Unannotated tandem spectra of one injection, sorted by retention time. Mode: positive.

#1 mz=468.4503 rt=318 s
strong (>30%): 59.063 283.174 468.451
medium (5-30%): 89.064 177.110 180.174 380.389 381.312 450.430 451.350 451.456
weak (<5%): 116.970 133.084 203.185

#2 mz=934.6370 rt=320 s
strong (>30%): 749.424 934.636
medium (5-30%): 415.175 471.237 527.300 563.226 581.237 619.290 637.300 639.422 675.352 693.363 731.414 805.487

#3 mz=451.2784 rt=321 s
strong (>30%): 59.065 390.967 434.331 451.275
medium (5-30%): 195.039 373.962 434.346
weak (<5%): 85.104 390.990

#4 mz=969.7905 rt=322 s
strong (>30%): 657.482 969.794
medium (5-30%): 117.094 175.136 291.208 349.252 407.294 952.758 952.795 955.567
weak (<5%): 233.171 291.231 465.345 909.511

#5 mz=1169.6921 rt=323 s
strong (>30%): 253.090 975.663
medium (5-30%): 195.037 1169.698
weak (<5%): 59.062 608.463 1134.700

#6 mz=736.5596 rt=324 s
strong (>30%): 678.505
medium (5-30%): 184.073 282.279 283.282 595.461 719.541
weak (<5%): 678.559

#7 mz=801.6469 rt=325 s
strong (>30%): 801.642
medium (5-30%): 184.073 503.289 601.519 739.509 784.606
weak (<5%): 352.309 444.211 608.445 702.537 702.574 709.596 741.497 743.533

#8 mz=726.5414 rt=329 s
strong (>30%): 726.534
medium (5-30%): 306.278 308.294
weak (<5%): 119.083 339.294 340.354 541.487 543.442 543.466 653.437 666.465 667.428 667.450 667.479

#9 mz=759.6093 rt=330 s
strong (>30%): 184.073 701.556
weak (<5%): 371.053 574.496 618.525 654.538 672.538 699.527

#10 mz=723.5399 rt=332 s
strong (>30%): 664.459 723.535
medium (5-30%): 540.471
weak (<5%): 146.981 500.477

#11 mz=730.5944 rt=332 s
strong (>30%): 730.587
medium (5-30%): 264.268 492.475 654.533 672.534 712.597
weak (<5%): 59.062 184.075 339.291 510.478 549.535 550.548 654.492 698.501

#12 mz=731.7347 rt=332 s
strong (>30%): 184.073 349.347 366.371 731.735
medium (5-30%): 264.267 265.271 331.330 492.476 655.504 655.534 673.538 673.562 696.510 713.595

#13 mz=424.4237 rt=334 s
strong (>30%): 59.062 424.421
medium (5-30%): 149.022 239.146 407.332
weak (<5%): 58.076 58.888 279.164 365.341

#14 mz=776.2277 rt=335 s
strong (>30%): 355.069 371.099 776.230
medium (5-30%): 223.063 266.997 281.050 297.081 341.016 429.088 445.117 503.103 519.135 591.520 741.195

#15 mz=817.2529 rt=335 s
strong (>30%): 817.257
medium (5-30%): 59.062 195.035 548.540
weak (<5%): 184.072 264.268 429.364 530.541 532.543 623.503 628.516 710.614 757.538 814.594

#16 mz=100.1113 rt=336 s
strong (>30%): 55.057 83.087 100.114
weak (<5%): 53.042

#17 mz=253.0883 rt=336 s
strong (>30%): 59.063 116.969 195.036
medium (5-30%): 134.979 253.090
weak (<5%): 88.938 114.953 152.989

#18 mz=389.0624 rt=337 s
strong (>30%): 195.036
medium (5-30%): 116.968 371.055 389.065
weak (<5%): 134.979

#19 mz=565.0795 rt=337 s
strong (>30%): 371.055
medium (5-30%): 195.037 329.007 565.085
weak (<5%): 116.968 268.950 294.999 310.996 353.041

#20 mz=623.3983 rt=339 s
strong (>30%): 195.036
medium (5-30%): 184.072 429.372 605.465
weak (<5%): 116.966 134.980 201.109 371.052 426.394 444.419 525.368

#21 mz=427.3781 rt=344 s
strong (>30%): 165.089 232.983 324.331 324.911 410.292 427.379
medium (5-30%): 145.103 146.874 148.889 185.117 195.033 331.265 344.980 366.925

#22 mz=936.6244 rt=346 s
strong (>30%): 878.565
medium (5-30%): 184.073 651.531 804.627 822.646 902.586 936.621
weak (<5%): 624.567 642.586 876.510 919.589

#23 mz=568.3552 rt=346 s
strong (>30%): 439.200 495.264 551.327
medium (5-30%): 327.075 383.137 550.545 568.351
weak (<5%): 549.563

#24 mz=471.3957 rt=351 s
strong (>30%): 471.395
medium (5-30%): 149.075 394.367
weak (<5%): 61.014 72.051 97.116 114.039 120.052 132.048 195.029 282.283 323.329 352.353 400.355

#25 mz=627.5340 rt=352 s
strong (>30%): 627.530
medium (5-30%): 341.305 497.412 609.462
weak (<5%): 95.086 119.086 149.074 203.178 267.268 269.225 378.374 395.314 403.354 420.382

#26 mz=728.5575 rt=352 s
strong (>30%): 308.294 728.550
medium (5-30%): 184.073
weak (<5%): 310.312 339.292

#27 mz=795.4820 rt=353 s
strong (>30%): 195.036 358.309 471.397 652.540 795.485
medium (5-30%): 355.285 394.371 583.443 601.460 651.520 778.503 778.555 778.579
weak (<5%): 116.969

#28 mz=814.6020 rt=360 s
strong (>30%): 629.546 756.552
medium (5-30%): 184.074 627.533 628.536
weak (<5%): 341.306 342.310

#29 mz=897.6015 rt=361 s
strong (>30%): 703.573
medium (5-30%): 184.073 897.603

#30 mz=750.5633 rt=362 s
strong (>30%): 184.073 609.486
medium (5-30%): 577.517 624.503
weak (<5%): 445.269 565.546 692.525 692.560 732.568

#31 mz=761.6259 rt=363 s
strong (>30%): 184.073 703.573
weak (<5%): 185.076

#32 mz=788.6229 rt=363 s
strong (>30%): 603.531
medium (5-30%): 647.502
weak (<5%): 184.073 265.253 339.290 352.285 788.617

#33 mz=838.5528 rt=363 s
strong (>30%): 653.548 838.552
medium (5-30%): 697.517

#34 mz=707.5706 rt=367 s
strong (>30%): 184.074
medium (5-30%): 185.077 705.280
weak (<5%): 86.098 125.000 578.522

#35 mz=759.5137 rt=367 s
strong (>30%): 544.507 562.517 724.569 742.582
medium (5-30%): 184.073 185.077 262.253 477.281 532.508 580.531
weak (<5%): 362.273 476.272 546.523 618.510

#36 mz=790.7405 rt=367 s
strong (>30%): 369.352 404.389 605.543
medium (5-30%): 603.533 604.535 649.514
weak (<5%): 184.074 386.378

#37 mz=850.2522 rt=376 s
strong (>30%): 355.070 850.244
medium (5-30%): 281.051 341.018 371.102 429.089 445.118 815.206
weak (<5%): 223.063 267.000 297.081 503.109 519.138 577.130

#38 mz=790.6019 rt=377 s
strong (>30%): 605.547
medium (5-30%): 732.551
weak (<5%): 184.074 265.254 339.290 341.306 352.286 603.611 607.161

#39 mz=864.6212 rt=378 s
strong (>30%): 806.565
medium (5-30%): 184.074 864.617
weak (<5%): 679.563

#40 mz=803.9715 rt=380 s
strong (>30%): 184.073 618.547 782.552
medium (5-30%): 185.079 339.290 350.310 520.299 604.526 605.553 782.582 783.564 784.572 785.608 786.532

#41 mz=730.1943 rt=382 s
strong (>30%): 184.073
medium (5-30%): 185.076 308.295 712.579
weak (<5%): 125.001 532.506 550.521 711.567

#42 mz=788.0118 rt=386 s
strong (>30%): 184.073 603.533
weak (<5%): 185.075 186.076 729.591 758.577

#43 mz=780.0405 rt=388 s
strong (>30%): 184.074 758.567 759.569 760.574
medium (5-30%): 185.078 597.482 721.476 721.547
weak (<5%): 125.000 146.983 575.500 605.550 733.555

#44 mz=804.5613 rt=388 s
strong (>30%): 605.547 804.556
medium (5-30%): 621.483 745.474
weak (<5%): 184.074 619.557 758.565 759.569 782.568 783.571

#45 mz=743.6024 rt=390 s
strong (>30%): 184.072 602.517 743.595
medium (5-30%): 601.515 628.537
weak (<5%): 600.504 708.578 726.583

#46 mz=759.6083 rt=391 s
strong (>30%): 184.073 185.076
medium (5-30%): 125.000 757.135
weak (<5%): 86.097 184.962 496.339 497.342 576.505 605.548

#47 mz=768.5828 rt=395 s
strong (>30%): 627.524
medium (5-30%): 340.292 625.517 626.521
weak (<5%): 184.073 339.288 341.294

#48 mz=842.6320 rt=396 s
strong (>30%): 657.579 784.582
medium (5-30%): 184.073

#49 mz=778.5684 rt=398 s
strong (>30%): 637.515
medium (5-30%): 184.073 598.554 720.549 760.608
weak (<5%): 264.267 593.536 605.540

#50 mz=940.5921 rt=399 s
strong (>30%): 746.565
medium (5-30%): 184.073 808.662 906.628 940.592
weak (<5%): 826.671

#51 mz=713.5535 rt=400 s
strong (>30%): 325.271 326.276 337.273 338.271 388.265 389.261 572.512
medium (5-30%): 184.073 340.293 376.260 377.262 389.277 525.435 530.542

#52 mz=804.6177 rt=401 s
strong (>30%): 619.563 746.566
medium (5-30%): 184.073 605.546

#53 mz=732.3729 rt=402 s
strong (>30%): 184.074 185.077
medium (5-30%): 714.593
weak (<5%): 86.098 125.001 730.257

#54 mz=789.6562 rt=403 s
strong (>30%): 731.604
medium (5-30%): 184.074 604.538

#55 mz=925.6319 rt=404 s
strong (>30%): 731.604 793.671 811.681 891.638
medium (5-30%): 184.074 613.608 631.620 792.670 925.629
weak (<5%): 264.269 630.617 649.628 873.627 908.664

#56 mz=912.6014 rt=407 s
strong (>30%): 718.573 832.657
medium (5-30%): 184.072 552.506 553.509 636.630 792.662 798.675 878.634
weak (<5%): 313.271 314.277 815.681 878.667 895.608

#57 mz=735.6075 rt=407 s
strong (>30%): 184.073 185.076
medium (5-30%): 125.000 733.210
weak (<5%): 86.098 497.343

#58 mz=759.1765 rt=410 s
strong (>30%): 184.073
medium (5-30%): 185.075 734.565 735.573 756.546 757.542
weak (<5%): 339.286 361.272 390.280 573.495 723.496 740.605 756.187 756.608

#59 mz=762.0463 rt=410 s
strong (>30%): 184.073
medium (5-30%): 125.000 185.076
weak (<5%): 86.098 186.077 759.146

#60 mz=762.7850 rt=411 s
strong (>30%): 184.073 185.076 186.077
medium (5-30%): 125.000 760.145
weak (<5%): 86.098

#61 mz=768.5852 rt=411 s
strong (>30%): 627.532 760.581 768.576
medium (5-30%): 184.073

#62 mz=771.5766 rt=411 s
strong (>30%): 184.073 591.552 753.604 760.580
medium (5-30%): 262.254 263.256 573.542 590.548 599.502 630.544 723.495 761.584 762.588 763.592

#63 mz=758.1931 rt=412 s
strong (>30%): 184.073
weak (<5%): 185.075 339.290 734.569 740.609 755.605 756.541

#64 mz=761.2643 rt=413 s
strong (>30%): 184.073
medium (5-30%): 125.000 185.076 759.144
weak (<5%): 86.098 184.963

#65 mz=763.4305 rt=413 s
strong (>30%): 184.073 185.076 186.077
medium (5-30%): 761.144
weak (<5%): 125.000 187.080 584.557

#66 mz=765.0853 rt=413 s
strong (>30%): 184.073 185.076 186.078
medium (5-30%): 125.000 187.079 762.591
weak (<5%): 567.552 585.565 735.568 747.610 760.566 761.595

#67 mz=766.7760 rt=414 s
strong (>30%): 184.074 625.516
medium (5-30%): 185.078 186.078 339.288 577.516 760.578
weak (<5%): 308.298 478.312 504.353 526.314 561.522 638.408 761.593

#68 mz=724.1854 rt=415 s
strong (>30%): 361.273 364.259 583.510
medium (5-30%): 203.179 269.226 279.271 339.286 484.281 706.492
weak (<5%): 133.102 284.291 330.280 420.279 438.295

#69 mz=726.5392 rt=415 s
strong (>30%): 337.274 339.288 388.260 585.521 726.537
medium (5-30%): 265.253 290.284 308.295 390.277 462.297 708.530
weak (<5%): 303.268 460.281 724.213

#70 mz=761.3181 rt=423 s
strong (>30%): 184.073 185.076
medium (5-30%): 125.000 759.137
weak (<5%): 86.098

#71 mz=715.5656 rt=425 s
strong (>30%): 325.274 326.278 339.290 340.293 376.261 377.265 574.526
medium (5-30%): 390.277 391.278 462.297 463.303 573.524 697.531
weak (<5%): 338.279

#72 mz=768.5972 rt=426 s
strong (>30%): 627.530
medium (5-30%): 341.305
weak (<5%): 203.180 330.280 625.519

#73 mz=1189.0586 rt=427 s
strong (>30%): 1120.359 1120.691 1183.384 1183.717
medium (5-30%): 289.151 760.579 937.104 993.647 1050.194 1087.337 1173.252 1177.706 1178.048 1189.063

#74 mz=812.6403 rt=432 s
strong (>30%): 184.073 794.685
medium (5-30%): 185.076 264.268 614.623 632.629
weak (<5%): 186.077 650.642 810.006

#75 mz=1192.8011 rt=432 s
strong (>30%): 1192.794
medium (5-30%): 259.169 534.520 552.535 1007.580 1063.646 1119.714 1175.765
weak (<5%): 264.269 535.528 553.531 774.594 897.607 1101.693

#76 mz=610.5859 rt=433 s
strong (>30%): 59.063 575.489 610.583
medium (5-30%): 264.268 311.258 312.260 313.265 337.273 338.277 339.279 534.522 574.556 592.558 593.501

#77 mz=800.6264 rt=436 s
strong (>30%): 184.074 339.289 603.530 620.586 740.488 782.635
medium (5-30%): 264.267 265.269 601.575 602.579 619.587 621.539 638.601 757.513

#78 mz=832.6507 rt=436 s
strong (>30%): 647.594 774.596
medium (5-30%): 184.073 814.651
weak (<5%): 652.600

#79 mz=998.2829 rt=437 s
strong (>30%): 998.282
medium (5-30%): 281.051 341.014 355.070 371.100 429.086 445.118 503.107 963.232
weak (<5%): 267.002 341.030 519.137 774.597 963.277

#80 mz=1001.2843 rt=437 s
strong (>30%): 1001.282
medium (5-30%): 355.071 356.073 357.072 371.103 372.097 373.099 429.092 430.087 431.089 446.124 447.116 966.255
weak (<5%): 504.099

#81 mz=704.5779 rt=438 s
strong (>30%): 339.290 340.293 341.296 365.265 563.534
medium (5-30%): 313.272 314.277 315.280 364.261 366.267 391.279 392.283 562.524 686.537

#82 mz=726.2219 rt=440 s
strong (>30%): 337.271 339.292 388.259 585.523
medium (5-30%): 164.006 308.291 335.254 390.273 390.284 392.301 462.289 587.680 599.509 683.473

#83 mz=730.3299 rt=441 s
strong (>30%): 339.289 340.292 341.295 390.276 391.280 589.545
medium (5-30%): 392.282 463.300 464.305 587.537 588.541 712.550
weak (<5%): 293.302 462.298

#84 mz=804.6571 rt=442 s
strong (>30%): 746.602
medium (5-30%): 184.073 388.261 415.320 417.335 663.569
weak (<5%): 389.305 390.277 540.342

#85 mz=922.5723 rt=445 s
strong (>30%): 728.553 864.643 922.584
medium (5-30%): 195.035 339.287 390.276 587.532 626.582 737.635
weak (<5%): 184.071 264.267 444.313 628.589 710.541

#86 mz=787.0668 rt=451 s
strong (>30%): 184.073 588.568 606.579 768.633
medium (5-30%): 185.075 264.268 576.568 589.567 590.582 769.639 787.068
weak (<5%): 252.268 605.543 607.579

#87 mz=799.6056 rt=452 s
strong (>30%): 602.585 764.637 781.632 782.644 788.613
medium (5-30%): 184.072 262.252 584.572 601.572 619.585 620.592 658.570
weak (<5%): 263.256 618.580

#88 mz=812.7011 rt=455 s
strong (>30%): 184.073 794.654
medium (5-30%): 185.076 614.584 632.599
weak (<5%): 125.000 264.268 753.529 810.057

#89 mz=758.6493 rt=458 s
strong (>30%): 578.585 596.595 758.639
medium (5-30%): 184.073 284.295
weak (<5%): 266.284 302.306 312.326 560.574 740.633

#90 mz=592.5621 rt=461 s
strong (>30%): 262.253 574.550
medium (5-30%): 280.266 556.533 592.562
weak (<5%): 250.254 264.268 544.548

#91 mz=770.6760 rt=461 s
strong (>30%): 590.585 752.637
medium (5-30%): 184.073 264.268 572.575 608.593
weak (<5%): 250.252 252.269 282.279 560.577 574.590

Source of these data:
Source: Mus musculus
Study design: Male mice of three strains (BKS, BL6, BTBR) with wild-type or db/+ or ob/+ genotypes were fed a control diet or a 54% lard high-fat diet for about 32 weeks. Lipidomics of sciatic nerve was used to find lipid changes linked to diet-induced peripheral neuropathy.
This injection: material: sciatic nerve; genotype: db/+ heterozygote; time: 36 weeks of age; treatment: high-fat diet (54% kcal lard); method: QTOF positive mode; strain: BL6 (C57BL/6J)
Project: Metabolomics Workbench ST000780 - GNPS - High fat diet and sciatic nerves functions
MassIVE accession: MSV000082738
